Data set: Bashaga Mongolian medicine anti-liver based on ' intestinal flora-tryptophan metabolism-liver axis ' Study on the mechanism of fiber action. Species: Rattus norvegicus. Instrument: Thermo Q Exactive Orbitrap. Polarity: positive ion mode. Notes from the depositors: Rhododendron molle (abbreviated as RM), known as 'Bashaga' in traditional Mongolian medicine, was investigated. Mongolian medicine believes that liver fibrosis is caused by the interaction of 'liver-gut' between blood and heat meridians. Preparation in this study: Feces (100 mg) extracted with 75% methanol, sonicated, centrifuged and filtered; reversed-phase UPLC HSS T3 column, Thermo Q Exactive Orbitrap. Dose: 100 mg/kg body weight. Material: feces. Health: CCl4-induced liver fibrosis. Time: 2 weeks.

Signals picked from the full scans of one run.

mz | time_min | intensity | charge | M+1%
433.2926 | 8.98 | 2.6e5 | - | -
399.2529 | 8.98 | 2.1e5 | - | -
327.2339 | 8.98 | 2.0e5 | - | -
142.9867 | 8.98 | 1.8e5 | - | -
296.2582 | 9.02 | 1.8e6 | - | -
515.3187 | 9.02 | 1.7e6 | - | -
457.3675 | 9.02 | 1.5e6 | 1 | 32
504.8253 | 9.02 | 1.5e6 | 2 | 55
313.2735 | 9.02 | 1.4e6 | 1 | 21
363.2891 | 9.02 | 1.4e6 | - | -
434.2933 | 9.02 | 1.3e6 | - | -
455.3518 | 9.02 | 1.1e6 | - | -
493.8344 | 9.02 | 9.0e5 | 2 | 46
490.4252 | 9.02 | 8.6e5 | - | -
366.2848 | 9.02 | 8.3e5 | - | -
331.2840 | 9.02 | 8.0e5 | - | -
341.2682 | 9.02 | 5.3e5 | - | -
323.2578 | 9.02 | 5.1e5 | - | -
305.2473 | 9.02 | 4.8e5 | - | -
452.3129 | 9.02 | 4.2e5 | - | -
499.3390 | 9.02 | 4.1e5 | - | -
395.2403 | 9.02 | 3.8e5 | - | -
375.2893 | 9.02 | 3.6e5 | - | -
775.4364 | 9.02 | 3.0e5 | 1 | 49
298.2739 | 9.02 | 2.7e5 | - | -
986.6618 | 9.02 | 2.5e5 | - | -
130.1642 | 9.02 | 2.1e5 | - | -
487.3233 | 9.02 | 2.1e5 | - | -
482.8124 | 9.05 | 2.0e6 | 2 | 45
471.8216 | 9.05 | 1.2e6 | 2 | 63
445.3676 | 9.05 | 9.1e5 | 1 | 33
942.6350 | 9.05 | 9.0e5 | 1 | 49
286.2738 | 9.05 | 7.9e5 | - | -
371.3155 | 9.05 | 3.2e5 | - | -
190.0499 | 9.09 | 2.4e6 | - | -
898.6085 | 9.09 | 1.5e6 | 1 | 56
357.2995 | 9.09 | 1.0e6 | - | -
121.0286 | 9.09 | 9.8e5 | - | -
339.2891 | 9.09 | 8.2e5 | - | -
212.1433 | 9.09 | 7.7e5 | - | -
